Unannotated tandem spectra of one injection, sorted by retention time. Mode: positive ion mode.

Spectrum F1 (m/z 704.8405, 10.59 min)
117.090;24
175.134;20
186.127;15
233.174;18
247.833;25
306.209;15
325.221;16
365.137;100
366.144;23
409.269;17
563.382;16
679.467;17
699.147;16
704.836;41

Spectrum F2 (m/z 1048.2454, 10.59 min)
87.044;3
215.145;3
737.495;3
795.540;4
853.600;3
1028.755;3
1044.234;6
1044.737;7
1045.249;12
1045.766;13
1046.250;11
1046.606;3
1046.716;36
1048.237;100

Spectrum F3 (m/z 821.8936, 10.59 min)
81.031;7
87.044;19
371.236;8
706.488;7
786.548;8
803.229;6
803.560;8
818.085;12
818.602;7
818.922;6
819.544;7
819.905;19
820.238;30
821.892;100

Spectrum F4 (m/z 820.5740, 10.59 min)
200.953;36
203.128;44
429.288;41
617.416;36
786.549;39
787.554;55
816.537;54
816.580;84
817.063;53
817.548;38
817.585;43
818.594;60
818.918;53
820.568;100

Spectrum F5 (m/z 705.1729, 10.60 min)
81.032;12
87.044;13
117.092;16
175.133;12
286.862;13
302.209;10
305.870;10
365.135;100
366.138;19
438.288;10
447.293;13
525.347;11
563.379;12
705.169;18

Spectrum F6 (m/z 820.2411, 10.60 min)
157.129;28
356.223;22
509.326;26
806.563;26
816.030;24
816.073;33
816.578;100
816.651;22
817.069;56
817.200;24
817.454;27
818.245;47
818.588;57
820.234;87

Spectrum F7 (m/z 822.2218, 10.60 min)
87.045;35
335.228;11
481.309;11
685.447;21
764.229;12
806.552;11
811.778;12
818.284;11
818.461;10
818.582;15
819.896;41
820.238;78
820.576;43
822.232;100

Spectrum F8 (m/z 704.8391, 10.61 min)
99.081;13
101.097;11
117.092;22
157.122;12
175.134;12
215.144;16
233.178;19
325.224;15
365.139;100
366.142;15
467.310;12
496.335;12
505.337;13
704.836;41

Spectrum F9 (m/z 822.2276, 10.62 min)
81.031;36
87.043;58
101.071;18
200.118;18
337.100;15
685.449;16
707.494;15
786.534;19
806.547;16
819.593;21
819.910;54
820.235;48
820.568;100
822.222;99

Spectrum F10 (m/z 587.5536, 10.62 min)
101.073;3
117.962;4
230.990;5
232.050;3
242.282;4
243.299;4
259.943;3
337.104;3
394.748;3
452.964;3
583.898;4
585.454;5
585.915;4
587.552;100

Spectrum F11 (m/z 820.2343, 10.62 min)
236.162;13
611.052;15
650.266;14
786.011;16
816.067;24
816.554;43
816.660;22
817.058;28
817.565;30
817.668;19
818.268;24
818.548;17
818.592;35
820.244;100

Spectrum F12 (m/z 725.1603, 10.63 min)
87.045;17
503.306;6
663.462;9
685.441;100
686.445;48
706.161;20
706.483;18
706.827;19
721.470;6
722.487;7
722.519;6
723.181;9
723.505;10
725.154;56

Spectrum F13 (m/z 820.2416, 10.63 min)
87.045;100
115.075;30
198.121;31
319.712;25
539.835;31
706.168;27
742.483;30
806.148;25
816.073;73
816.563;93
817.080;44
818.248;97
818.589;64
820.253;70

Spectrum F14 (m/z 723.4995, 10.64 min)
87.045;8
117.096;10
233.181;7
283.267;9
327.079;7
685.441;100
686.436;41
687.432;9
719.498;11
720.628;9
720.832;10
721.386;7
721.504;21
723.497;15

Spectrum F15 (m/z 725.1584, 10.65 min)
117.091;9
200.124;9
663.474;9
685.436;100
686.444;47
704.971;8
706.155;31
706.489;21
706.842;9
721.500;12
722.522;9
723.174;16
723.508;20
725.155;72

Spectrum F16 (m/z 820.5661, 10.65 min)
200.121;27
258.172;29
359.201;27
371.247;31
703.524;28
816.564;52
816.703;29
817.069;32
817.694;30
818.162;32
818.222;28
818.258;41
818.583;36
820.570;100

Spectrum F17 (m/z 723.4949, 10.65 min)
81.032;8
139.076;8
145.085;7
203.127;14
233.179;8
337.105;16
439.210;7
533.326;7
685.439;100
686.443;25
706.151;12
719.178;7
719.993;9
721.515;22

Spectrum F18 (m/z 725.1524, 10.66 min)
87.045;27
117.088;8
287.171;7
337.105;9
685.438;78
686.448;26
706.159;9
706.487;19
706.817;10
722.498;7
723.170;20
723.511;26
723.635;7
725.152;100

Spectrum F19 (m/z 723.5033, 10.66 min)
87.043;22
200.124;15
505.346;7
582.390;8
587.555;6
685.440;100
686.440;31
706.487;9
719.478;6
719.615;6
720.519;7
720.625;8
721.499;13
723.501;16

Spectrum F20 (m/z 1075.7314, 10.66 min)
87.045;13
261.164;9
429.306;8
462.036;8
504.957;9
622.598;9
834.903;9
975.489;8
1052.746;7
1053.248;12
1053.758;15
1073.229;27
1073.751;16
1075.725;100

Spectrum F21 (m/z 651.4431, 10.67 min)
337.107;100
338.111;24
339.115;3
647.770;3
648.105;4
648.438;7
648.771;3
651.437;9

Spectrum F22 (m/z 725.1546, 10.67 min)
87.044;25
244.169;5
258.166;5
685.439;70
686.441;28
687.441;5
706.148;12
706.493;17
706.824;8
721.512;6
721.852;7
723.162;22
723.499;29
725.152;100

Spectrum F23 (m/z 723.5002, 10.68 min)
81.030;8
87.043;22
175.138;7
337.108;15
383.154;6
685.373;7
685.437;100
686.438;27
687.450;8
718.495;7
719.505;8
719.620;9
721.496;14
723.508;29

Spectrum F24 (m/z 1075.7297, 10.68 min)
87.045;9
203.130;5
349.278;4
527.159;4
706.163;6
748.187;4
756.495;4
900.989;4
1048.242;7
1053.768;7
1054.246;5
1073.253;19
1073.749;21
1075.736;100

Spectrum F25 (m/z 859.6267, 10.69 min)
117.092;100
157.123;46
409.264;56
467.306;54
554.880;49
583.391;46
583.898;46
612.405;48
679.476;49
737.502;59
852.632;45
857.565;57
857.623;56
857.688;68

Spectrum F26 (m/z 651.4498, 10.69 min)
337.106;100
338.108;18
648.445;9
649.429;5
651.448;12

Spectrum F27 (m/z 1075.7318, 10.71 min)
81.031;6
87.045;27
117.092;5
316.214;4
337.108;5
417.249;5
707.174;4
1046.689;4
1052.733;9
1053.741;4
1071.782;5
1073.245;28
1073.765;19
1075.726;100

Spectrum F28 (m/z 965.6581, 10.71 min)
87.045;16
337.101;29
511.345;11
879.099;12
894.652;11
921.624;13
961.177;27
961.674;15
961.767;11
963.195;33
963.677;26
963.749;13
963.988;11
965.652;100

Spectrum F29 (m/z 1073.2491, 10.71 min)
203.139;32
313.181;27
341.200;46
552.074;29
1052.722;47
1053.142;37
1053.206;34
1053.244;34
1053.731;38
1069.591;26
1069.842;26
1070.831;34
1071.281;38
1073.251;100

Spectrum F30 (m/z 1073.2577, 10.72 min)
87.044;68
203.126;11
209.818;11
821.555;10
910.800;10
941.268;10
1052.729;36
1053.219;33
1053.717;20
1053.759;12
1070.752;18
1070.795;17
1071.275;14
1073.244;100

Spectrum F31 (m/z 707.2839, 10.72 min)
175.131;6
305.869;10
365.137;100
366.139;18
380.245;7
389.252;8
467.307;7
505.340;6
704.477;14
704.784;7
704.975;7
705.162;8
705.501;12
705.746;7

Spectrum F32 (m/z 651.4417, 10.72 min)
337.106;100
338.109;19
339.112;6
648.439;11
649.434;5
651.441;14

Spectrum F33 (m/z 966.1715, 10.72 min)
99.086;14
296.959;9
725.481;21
806.554;8
826.547;9
870.989;7
931.132;8
942.658;13
943.066;8
943.187;10
963.186;22
963.680;20
964.188;32
966.166;100

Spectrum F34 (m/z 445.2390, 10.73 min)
80.954;4
96.911;2
101.070;3
197.069;2
226.948;5
272.983;3
290.963;3
371.162;5
389.172;4
399.244;4
402.971;2
443.305;7
443.338;37
445.241;100

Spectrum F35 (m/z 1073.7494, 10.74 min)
87.045;31
487.350;17
539.304;17
779.265;17
796.604;17
823.553;22
1052.728;62
1053.236;34
1053.727;41
1055.721;24
1056.743;19
1070.763;25
1071.249;31
1073.741;100

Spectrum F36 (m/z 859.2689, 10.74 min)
87.045;32
117.092;25
175.135;25
389.255;28
409.272;26
496.339;27
563.371;26
612.416;38
795.556;26
853.583;26
853.964;26
857.578;27
857.658;33
859.280;100

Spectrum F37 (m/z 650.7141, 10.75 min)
337.106;100
338.107;18
339.108;3
647.437;14
648.106;7
648.451;10
648.775;6

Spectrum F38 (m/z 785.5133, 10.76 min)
87.043;41
124.089;31
187.037;38
203.126;22
445.225;33
475.288;19
481.308;18
718.665;17
782.297;32
782.857;47
783.028;33
783.197;54
783.537;100
783.869;38

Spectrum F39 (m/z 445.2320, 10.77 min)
135.005;8
155.073;7
158.965;7
198.971;9
226.949;13
242.928;11
308.939;7
315.105;7
318.983;6
333.110;13
378.893;6
389.175;17
399.244;18
443.337;100

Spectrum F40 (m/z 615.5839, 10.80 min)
226.946;7
318.030;4
337.107;4
366.848;4
496.347;4
570.032;4
573.351;4
611.885;7
611.934;4
612.420;17
612.928;14
613.427;7
613.512;6
615.584;100

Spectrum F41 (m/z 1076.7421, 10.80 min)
81.032;5
87.045;6
203.126;4
518.256;4
708.463;4
1023.747;4
1052.750;8
1053.233;5
1053.728;6
1073.241;12
1073.760;27
1074.280;12
1074.770;10
1076.744;100

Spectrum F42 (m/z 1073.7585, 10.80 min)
87.044;38
176.137;23
208.175;27
335.182;20
783.882;30
843.177;20
860.958;22
968.706;25
989.186;20
1053.218;39
1053.763;43
1054.221;23
1071.801;22
1073.758;100

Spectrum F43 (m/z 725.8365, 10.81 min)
81.031;4
87.044;8
117.090;5
186.123;4
203.130;3
215.148;5
438.289;3
685.440;22
686.442;9
723.167;10
723.504;12
723.848;14
724.181;11
725.835;100

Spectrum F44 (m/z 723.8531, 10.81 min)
87.044;52
117.092;14
175.133;20
296.195;14
447.295;15
496.334;17
505.337;15
619.405;13
663.459;13
685.443;100
686.444;27
687.456;15
721.494;21
723.856;33

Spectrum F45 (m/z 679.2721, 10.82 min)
337.106;50
338.111;8
365.137;100
365.749;4
366.140;20
367.146;3
631.400;4
675.459;5
677.409;21

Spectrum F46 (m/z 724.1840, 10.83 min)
81.030;15
87.044;32
99.082;12
117.092;36
177.118;15
200.121;15
233.180;14
247.832;14
258.163;13
685.441;100
686.444;36
721.490;11
721.847;13
724.187;30

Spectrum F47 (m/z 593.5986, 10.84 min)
247.210;6
288.946;6
309.334;11
310.312;100
311.283;12
311.314;20
312.323;13
327.334;38
505.273;6
525.024;9
590.403;8
590.744;8
591.406;7
593.600;79

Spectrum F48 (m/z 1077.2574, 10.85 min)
87.045;9
117.091;5
969.686;5
1053.221;6
1053.284;5
1073.259;9
1073.591;7
1073.751;8
1074.291;18
1074.769;12
1075.239;5
1075.288;10
1075.735;67
1077.256;100

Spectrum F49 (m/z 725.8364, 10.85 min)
87.045;3
117.092;4
244.168;3
247.830;3
302.207;3
305.878;3
685.437;15
686.443;8
723.164;5
723.502;6
723.846;8
724.187;11
724.244;3
725.835;100

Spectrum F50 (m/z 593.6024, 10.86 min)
170.028;4
283.277;4
308.729;4
309.326;14
310.313;100
311.313;18
327.339;11
328.334;4
365.142;4
382.923;4
590.406;7
591.390;4
591.426;5
593.600;46

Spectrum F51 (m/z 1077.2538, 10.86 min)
87.045;5
117.092;7
487.316;5
911.632;6
1047.837;5
1053.232;6
1073.755;5
1074.267;14
1074.314;10
1074.780;11
1075.021;5
1075.291;6
1075.733;51
1077.260;100

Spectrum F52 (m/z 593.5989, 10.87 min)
283.280;3
309.264;4
309.328;6
310.312;100
311.316;23
327.337;23
590.061;5
590.118;3
590.414;4
591.387;5
593.601;52

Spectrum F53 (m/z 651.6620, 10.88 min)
337.106;100
338.110;22
648.115;3
648.447;6
649.410;3

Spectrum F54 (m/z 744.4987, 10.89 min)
87.042;15
200.126;18
226.954;14
715.343;11
724.825;12
725.491;23
725.841;30
726.165;23
726.512;16
741.511;16
741.682;13
742.515;15
742.845;14
744.501;100

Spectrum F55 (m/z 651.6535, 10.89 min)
337.040;3
337.106;100
338.107;16
648.440;7
648.768;4
649.433;3

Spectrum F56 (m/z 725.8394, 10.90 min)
101.096;3
117.092;5
175.135;2
215.148;3
244.168;3
325.221;3
685.434;10
686.442;5
723.163;4
723.491;4
723.533;2
723.849;7
724.188;8
725.836;100

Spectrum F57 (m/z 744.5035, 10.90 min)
87.044;32
226.946;23
258.167;24
319.203;26
337.112;31
725.497;23
725.835;100
726.162;36
741.986;21
742.517;62
742.557;31
742.752;23
742.854;70
744.499;76

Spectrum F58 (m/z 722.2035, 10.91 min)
117.091;52
157.122;41
175.134;58
186.123;38
215.144;26
233.177;33
244.168;40
247.832;26
267.181;26
525.359;26
679.467;31
685.438;100
719.508;32
720.512;38

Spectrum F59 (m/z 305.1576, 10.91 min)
89.022;4
90.978;4
91.056;7
111.117;4
131.010;4
140.970;2
162.996;3
170.028;3
234.897;4
236.984;4
248.232;3
303.139;3
303.207;3
305.157;100

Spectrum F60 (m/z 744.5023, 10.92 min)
81.033;11
117.090;7
229.146;6
337.101;14
383.758;6
725.496;14
725.839;13
726.170;12
740.535;7
741.190;6
742.513;20
742.590;7
742.845;34
744.505;100

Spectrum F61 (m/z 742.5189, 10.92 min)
87.043;68
157.123;66
200.105;36
222.976;36
226.957;69
277.149;44
337.105;60
620.990;39
725.505;41
725.841;58
739.703;46
739.830;60
740.169;66
742.524;100

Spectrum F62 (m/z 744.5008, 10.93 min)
87.044;16
200.125;16
203.126;8
229.139;8
287.685;7
365.140;7
725.498;25
725.852;23
726.170;27
741.572;6
742.001;8
742.511;24
742.853;33
744.500;100

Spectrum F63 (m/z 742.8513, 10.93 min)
87.045;46
157.122;18
204.133;16
417.245;16
702.502;24
725.507;31
739.031;30
739.496;36
739.552;24
739.630;22
740.527;19
740.863;36
741.188;24
742.861;100

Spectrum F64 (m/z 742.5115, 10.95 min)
81.032;28
87.047;100
257.166;31
337.101;35
389.253;29
392.935;25
475.284;37
724.827;35
725.479;30
738.491;35
739.279;34
739.337;30
739.750;32
742.511;88

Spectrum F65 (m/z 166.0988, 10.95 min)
84.042;4
108.061;4
124.086;64
125.069;6
125.092;9
166.099;100

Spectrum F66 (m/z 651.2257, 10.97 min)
337.105;100
338.106;21
339.112;4
647.429;5
648.114;6
648.434;5

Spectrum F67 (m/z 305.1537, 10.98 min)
80.052;3
91.057;3
113.055;4
125.109;3
138.105;2
164.909;2
177.047;3
212.231;2
287.073;2
303.108;2
303.147;4
305.158;100

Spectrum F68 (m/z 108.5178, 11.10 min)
86.005;29
87.004;100
88.002;8
90.906;10
96.007;38
96.075;7
97.018;8
98.016;18
99.945;18
105.014;20

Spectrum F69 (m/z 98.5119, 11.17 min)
77.999;12
80.973;12
87.004;100
87.957;6
88.007;5
88.952;8
96.009;56
96.055;4
97.011;35

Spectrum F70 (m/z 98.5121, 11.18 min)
77.999;10
80.976;8
86.008;5
86.083;6
87.004;100
87.996;4
88.008;5
89.997;4
90.947;18
96.010;90
97.008;40

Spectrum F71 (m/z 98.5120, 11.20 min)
74.956;3
77.980;3
77.998;9
79.019;5
86.008;4
87.004;100
90.950;3
95.860;4
96.009;58
97.009;29

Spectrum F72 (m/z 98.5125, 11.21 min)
77.996;5
87.005;100
88.005;4
90.946;5
94.998;3
95.010;5
96.009;70
97.010;7

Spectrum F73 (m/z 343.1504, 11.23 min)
105.034;28
118.921;8
163.076;100
164.081;14
255.734;8
256.885;8
285.919;6
287.864;6
300.884;6
313.140;5
322.812;5
327.843;4
337.385;5
341.373;5

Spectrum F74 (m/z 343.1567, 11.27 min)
105.034;33
163.076;100
164.079;15
208.859;4
247.883;4
267.902;4
278.872;4
287.870;9
291.865;4
299.372;6
305.824;4
305.892;5
310.851;4
332.898;5

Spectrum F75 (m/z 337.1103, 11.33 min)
98.984;32
204.898;8
232.869;13
250.888;12
268.895;10
291.872;8
293.899;9
304.895;7
305.363;11
311.190;7
312.836;11
315.833;7
330.849;100
331.833;10

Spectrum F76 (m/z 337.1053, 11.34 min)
98.984;3
136.931;1
240.911;1
250.880;2
268.889;1
273.864;1
294.823;2
300.879;1
312.847;3
314.875;2
319.399;1
320.904;1
330.849;11
337.103;100

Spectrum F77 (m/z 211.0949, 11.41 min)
77.036;6
105.032;26
129.093;9
143.997;6
149.028;6
149.058;100
154.944;11
170.918;18
188.930;14
193.935;13
199.933;7
203.946;9
204.967;6
209.061;9

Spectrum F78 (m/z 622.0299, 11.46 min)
97.065;7
210.045;7
225.966;10
413.964;9
494.027;8
507.737;7
536.685;7
539.996;8
544.715;8
554.707;9
555.638;8
564.046;7
578.746;9
622.029;100

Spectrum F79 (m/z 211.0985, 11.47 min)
105.034;38
107.948;9
134.960;6
140.957;6
149.060;100
170.913;19
170.953;6
178.062;10
188.921;28
192.923;6
193.930;6
195.111;7
197.020;6
206.940;7

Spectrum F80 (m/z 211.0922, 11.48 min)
105.020;13
105.037;33
106.037;6
119.944;6
131.087;8
136.920;7
149.059;100
150.066;26
170.918;7
187.122;13
188.930;11
193.933;7
199.916;12
204.969;18

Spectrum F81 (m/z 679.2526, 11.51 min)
95.049;7
213.925;11
312.843;7
337.106;36
338.110;13
365.136;100
366.144;12
404.807;10
462.141;8
499.734;9
503.720;9
574.438;9
578.867;7
606.759;8

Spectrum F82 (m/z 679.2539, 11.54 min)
337.065;11
337.106;52
338.112;13
339.109;9
365.137;100
366.132;21
367.149;11
378.766;8
382.929;9
445.295;9
563.613;9
566.326;10
570.344;9
635.746;9

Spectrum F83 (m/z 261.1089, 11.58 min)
105.035;5
174.002;7
176.999;4
198.944;5
207.175;7
210.923;4
214.926;6
215.025;6
221.080;5
226.956;5
237.063;4
238.929;7
254.955;7
261.111;100

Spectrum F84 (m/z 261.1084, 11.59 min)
80.972;7
113.060;7
137.978;9
140.077;6
160.937;5
165.022;5
166.183;8
174.961;6
179.177;7
220.931;12
233.038;6
251.073;7
261.111;100

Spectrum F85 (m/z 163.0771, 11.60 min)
93.067;4
105.034;92
107.049;3
107.076;5
116.972;4
117.967;4
118.978;4
119.975;4
139.984;22
153.940;6
163.074;100

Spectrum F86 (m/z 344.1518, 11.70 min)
105.032;18
163.074;100
164.079;13

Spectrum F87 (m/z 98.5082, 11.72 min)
87.005;100
96.009;36

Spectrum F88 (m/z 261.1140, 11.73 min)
105.033;7
123.042;5
125.093;9
147.116;6
155.965;7
164.922;6
187.149;7
189.014;10
237.948;9
238.936;9
254.950;7
261.113;100

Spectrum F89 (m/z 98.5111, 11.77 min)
81.070;42
87.005;83
96.012;100

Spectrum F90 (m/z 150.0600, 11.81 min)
77.038;8
105.033;88
105.069;8
106.037;18
122.020;6
128.016;8
140.945;10
150.062;100

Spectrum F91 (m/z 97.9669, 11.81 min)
84.002;45
86.506;29
87.002;100
87.497;27
96.009;35

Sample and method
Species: Homo sapiens
Instrument: maXis
Study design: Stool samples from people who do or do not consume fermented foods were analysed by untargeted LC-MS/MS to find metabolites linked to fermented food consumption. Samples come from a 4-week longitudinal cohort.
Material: feces
Data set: Danone fermentation study
